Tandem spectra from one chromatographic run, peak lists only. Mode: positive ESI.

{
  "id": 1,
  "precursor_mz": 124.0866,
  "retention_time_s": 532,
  "mzs": [123.0943,124.0862,124.2278],
  "intensities": [14,100,3]
}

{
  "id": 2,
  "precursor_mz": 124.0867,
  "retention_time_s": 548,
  "mzs": [84.0405,124.0883],
  "intensities": [8,100]
}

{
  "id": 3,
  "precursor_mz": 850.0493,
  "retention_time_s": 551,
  "mzs": [87.0452,161.0342,167.9361,175.9821,192.0734,228.9220,233.9846,248.9172,284.9883,317.9241,319.9423,320.9210,328.9666,339.9343,348.0078,357.9221,359.9522,411.9476,469.2709,471.9611,523.3895,543.9318,543.9662,544.9622,563.9595,564.9714,593.5363,655.9686,675.9789,676.9863,807.8569,807.8968,808.0091,808.9485,809.0063,850.0413],
  "intensities": [5,4,4,4,4,5,4,5,4,5,8,9,5,4,6,4,4,5,4,6,4,4,6,5,8,5,6,6,10,4,8,6,100,8,23,46]
}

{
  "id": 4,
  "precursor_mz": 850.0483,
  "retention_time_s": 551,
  "mzs": [115.0777,203.1030,212.9110,227.9289,236.9637,247.9015,247.9354,248.9112,292.2101,299.9278,311.1492,319.9369,320.9061,329.9675,339.9343,359.9318,371.9611,411.3236,431.9554,445.3689,451.9538,471.9634,500.9490,515.9667,528.7064,543.9850,551.4675,563.9709,675.8715,675.9702,676.9933,695.9952,807.8920,807.9969,809.0016,850.0405],
  "intensities": [4,4,4,8,8,4,5,6,3,10,6,5,3,4,3,4,4,4,5,6,3,5,3,4,3,4,5,6,3,15,4,6,4,100,11,37]
}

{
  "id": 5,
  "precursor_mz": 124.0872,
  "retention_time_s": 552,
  "mzs": [123.0878,124.0840],
  "intensities": [13,100]
}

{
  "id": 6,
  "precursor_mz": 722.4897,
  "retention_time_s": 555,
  "mzs": [90.9796,97.0986,197.1319,225.2019,251.0454,327.0732,327.2846,383.1306,384.0966,384.1413,438.0834,439.1984,440.1974,441.2209,495.2659,496.2696,497.2737,551.2174,551.3281,552.2542,552.3241,552.4730,552.5171,553.3340,566.5099,607.1115,607.3903,608.3062,608.3743,608.3956,609.3977,663.4484,664.4498,665.4680,666.4686,685.4107],
  "intensities": [4,6,5,4,9,30,4,12,4,8,5,38,15,6,31,20,7,8,38,4,12,6,3,8,4,4,46,4,7,8,5,100,43,13,4,12]
}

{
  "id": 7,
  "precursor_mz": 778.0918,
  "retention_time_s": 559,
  "mzs": [223.0632,229.9129,236.9591,254.1280,267.9483,269.9419,297.9323,299.0675,317.8593,338.8359,356.0668,359.9218,360.0424,369.3402,369.9702,372.0959,407.9582,409.9597,411.3353,429.9456,431.9151,447.1185,470.9435,503.0879,551.0296,561.9550,579.5372,593.5026,663.4142,664.4850,693.9868,694.4345,720.4766,736.0390,737.0382,778.0837],
  "intensities": [9,12,10,11,15,10,11,13,10,15,10,8,9,9,9,9,10,13,8,7,7,8,8,9,9,9,13,14,24,11,100,7,12,67,9,69]
}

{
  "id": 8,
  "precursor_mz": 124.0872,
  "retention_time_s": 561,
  "mzs": [123.0942,123.9150,124.0870],
  "intensities": [10,4,100]
}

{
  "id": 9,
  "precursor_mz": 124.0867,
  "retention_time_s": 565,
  "mzs": [123.9727,124.0853],
  "intensities": [13,100]
}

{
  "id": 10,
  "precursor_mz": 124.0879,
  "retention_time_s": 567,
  "mzs": [102.6647,124.0870],
  "intensities": [8,100]
}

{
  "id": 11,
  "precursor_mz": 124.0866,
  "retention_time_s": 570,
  "mzs": [123.0623,123.9584,124.0426,124.0871],
  "intensities": [10,6,2,100]
}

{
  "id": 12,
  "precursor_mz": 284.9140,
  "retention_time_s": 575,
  "mzs": [113.1019,115.0787,176.8613,221.8997,230.8999,233.9008,235.8992,239.2049,243.8862,245.8767,249.9108,261.8932,263.2198,263.8916,279.8624,279.9110,280.9079,281.9084,283.1289],
  "intensities": [16,16,13,15,15,11,19,20,13,11,9,37,6,47,7,100,24,17,17]
}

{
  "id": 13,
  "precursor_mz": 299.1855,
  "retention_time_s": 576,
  "mzs": [195.1154,239.1290,242.0683,251.0442,253.1709,279.2446,283.1761],
  "intensities": [100,95,56,61,52,59,45]
}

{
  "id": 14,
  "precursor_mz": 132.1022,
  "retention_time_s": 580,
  "mzs": [86.0976,115.9093,121.9691,132.1035],
  "intensities": [45,5,14,100]
}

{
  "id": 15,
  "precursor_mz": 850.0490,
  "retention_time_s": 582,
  "mzs": [186.1457,219.1044,228.9084,232.9153,234.9648,236.9545,245.9342,248.9129,252.9134,299.9225,343.9707,359.0366,392.9624,411.9083,411.9433,416.9893,440.2109,447.1121,449.8922,543.9518,563.9383,563.9794,565.9730,583.9904,591.5379,651.9049,655.9767,675.9985,807.8369,808.0004,808.9375,809.0197,809.9834,810.0287,810.1572,850.0569],
  "intensities": [6,9,7,9,7,8,6,8,7,15,7,7,8,9,7,6,8,7,7,8,8,12,7,8,7,8,8,7,9,100,10,20,7,8,7,67]
}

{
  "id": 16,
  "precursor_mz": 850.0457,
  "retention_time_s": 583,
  "mzs": [183.1133,184.1127,219.1143,225.2213,228.8797,237.9540,253.1466,265.0534,285.0583,297.1045,319.9292,330.9591,342.0157,355.0744,357.0548,357.9537,371.0668,371.1002,430.0375,431.8639,451.9455,501.4276,523.9420,543.9350,543.9500,563.9614,572.1469,579.5168,635.9825,655.9622,675.8305,675.9769,807.9992,809.0121,847.6083,850.0447],
  "intensities": [7,6,6,10,7,7,7,6,6,6,8,9,8,6,7,8,6,10,6,6,11,9,7,6,7,6,6,6,6,10,6,11,100,14,6,61]
}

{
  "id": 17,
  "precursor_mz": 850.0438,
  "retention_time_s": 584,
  "mzs": [165.1689,173.1210,173.9836,223.0617,227.9280,245.9416,246.9138,250.9188,284.9660,284.9966,288.0079,299.9211,310.3175,319.9391,334.9490,337.9374,355.0648,356.0734,357.0675,361.0225,371.0940,504.9566,563.9572,591.5339,655.9650,675.8322,675.9639,675.9929,676.9735,694.0270,695.9915,807.9905,808.0675,809.0136,809.9747,815.5517],
  "intensities": [7,7,7,7,6,12,6,6,8,8,6,12,7,30,6,6,6,8,5,6,10,6,10,6,8,8,13,13,6,7,10,100,9,16,11,6]
}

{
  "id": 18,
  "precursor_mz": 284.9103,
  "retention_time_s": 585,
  "mzs": [111.0770,192.8786,204.8535,215.8921,228.8890,233.8885,238.8813,243.1424,243.8833,251.9014,252.9177,253.8894,256.8881,259.9571,261.8932,263.8869,265.1632,266.2583,279.8995,281.8804,281.9014],
  "intensities": [8,9,10,11,9,24,12,9,19,14,11,9,13,12,100,6,5,13,41,10,14]
}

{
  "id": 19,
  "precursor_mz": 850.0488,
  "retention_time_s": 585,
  "mzs": [115.0740,223.0378,225.9425,245.8719,245.9431,248.9160,254.9732,282.0929,289.9668,299.9349,324.9266,338.9254,355.0772,355.9106,367.9414,372.1182,384.9237,415.0261,429.9539,436.0460,447.0868,483.1287,521.9447,543.9470,583.9085,584.9810,655.9590,656.9708,663.4155,675.9695,696.0178,808.0034,808.8016,808.9958,810.0243,850.0563],
  "intensities": [9,7,5,6,8,5,7,7,6,5,5,5,13,6,5,5,6,5,6,6,5,6,8,7,6,6,7,5,6,14,7,100,8,30,7,47]
}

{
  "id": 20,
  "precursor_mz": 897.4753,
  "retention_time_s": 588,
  "mzs": [163.1123,164.1178,177.1277,205.1154,217.1176,267.1194,415.1685,416.1565,471.1388,563.1146,563.2337,564.2323,565.2510,619.1284,619.2978,620.2132,620.2699,620.3037,621.2713,621.3044,675.2865,675.3478,676.3164,676.3530,729.2889,730.1648,730.2710,730.3146,731.3063,731.3926,767.3675,769.3641,785.3515,786.3795,823.3986,841.4415],
  "intensities": [8,7,5,15,6,4,14,5,7,5,100,26,7,4,58,7,16,13,5,10,12,28,7,7,40,5,14,16,10,8,6,5,14,5,7,4]
}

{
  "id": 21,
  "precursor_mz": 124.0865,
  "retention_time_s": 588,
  "mzs": [124.0859],
  "intensities": [100]
}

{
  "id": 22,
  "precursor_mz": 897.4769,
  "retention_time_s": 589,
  "mzs": [163.1073,205.1049,250.1166,267.1163,415.1439,415.1812,416.1764,471.1675,563.0638,563.2261,564.2250,565.2363,619.2791,620.1612,620.2036,620.2907,621.2980,622.3126,675.2461,675.3710,676.3541,678.3613,711.2236,711.3082,729.1832,729.2876,730.3124,731.2567,731.3689,731.4108,732.3566,785.3444,785.3550,785.4159,841.4413,879.4631],
  "intensities": [9,5,5,6,6,15,6,7,11,100,35,10,67,5,5,28,8,5,5,22,23,5,8,5,6,57,31,5,6,17,5,15,20,9,7,5]
}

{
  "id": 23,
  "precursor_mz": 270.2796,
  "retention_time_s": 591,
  "mzs": [127.0771,270.2815],
  "intensities": [15,100]
}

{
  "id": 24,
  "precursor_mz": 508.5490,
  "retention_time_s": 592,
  "mzs": [115.0740,127.1379,135.9049,151.1482,168.8573,200.1395,211.1488,256.2619,257.2689,284.2962,285.2896,285.3092,286.3062,299.3023,311.1843,422.2764,431.1040,447.3875,449.3932,451.2040,457.3512,506.3931,508.5477],
  "intensities": [4,3,1,2,5,4,4,14,3,3,2,3,3,3,5,4,4,3,4,4,3,3,100]
}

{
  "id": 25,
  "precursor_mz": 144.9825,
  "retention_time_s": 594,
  "mzs": [121.9665,122.9704,123.9605,131.9630,132.9569,133.9680,144.9796],
  "intensities": [86,13,14,17,5,9,100]
}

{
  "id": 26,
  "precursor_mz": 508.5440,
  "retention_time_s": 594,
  "mzs": [166.0981,211.1449,218.7949,226.2151,256.2664,284.2932,285.2991,296.8574,368.3885,413.3817,489.5231,502.6004,504.4496,506.4232,508.5417],
  "intensities": [5,4,1,2,7,4,3,1,2,2,4,1,1,2,100]
}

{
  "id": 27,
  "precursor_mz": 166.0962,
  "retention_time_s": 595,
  "mzs": [120.0791,124.0480,124.0853,126.0560,166.0995],
  "intensities": [17,11,20,8,100]
}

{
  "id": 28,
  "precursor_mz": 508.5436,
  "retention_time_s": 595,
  "mzs": [90.9719,206.8943,256.2492,275.9397,277.9798,300.8088,309.7782,333.0034,342.7634,377.2310,382.4282,393.2827,452.8901,453.1773,464.8085,466.0961,472.4601,483.7944,506.3277,508.5476],
  "intensities": [21,24,16,15,17,13,12,17,14,13,4,28,7,13,15,28,25,11,20,100]
}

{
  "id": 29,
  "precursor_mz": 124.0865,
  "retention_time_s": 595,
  "mzs": [123.0924,123.9623,124.0537,124.0867,124.1190],
  "intensities": [14,5,7,100,4]
}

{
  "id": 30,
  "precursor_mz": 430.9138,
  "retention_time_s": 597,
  "mzs": [90.9724,177.1338,186.0030,226.9469,268.9207,275.2661,280.8930,299.2504,302.1157,341.3031,361.1681,361.3261,363.8999,383.7603,429.3763],
  "intensities": [12,11,20,100,22,12,12,12,9,9,17,7,14,9,11]
}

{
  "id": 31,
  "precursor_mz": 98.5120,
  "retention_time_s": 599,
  "mzs": [78.9941,88.0085,88.9548,90.9100,90.9497,91.0073,92.9460,97.0109],
  "intensities": [9,42,38,61,52,13,23,100]
}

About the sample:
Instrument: maXis
Run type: blank
Dataset: Staphylococcus healthy skin isolates
Repository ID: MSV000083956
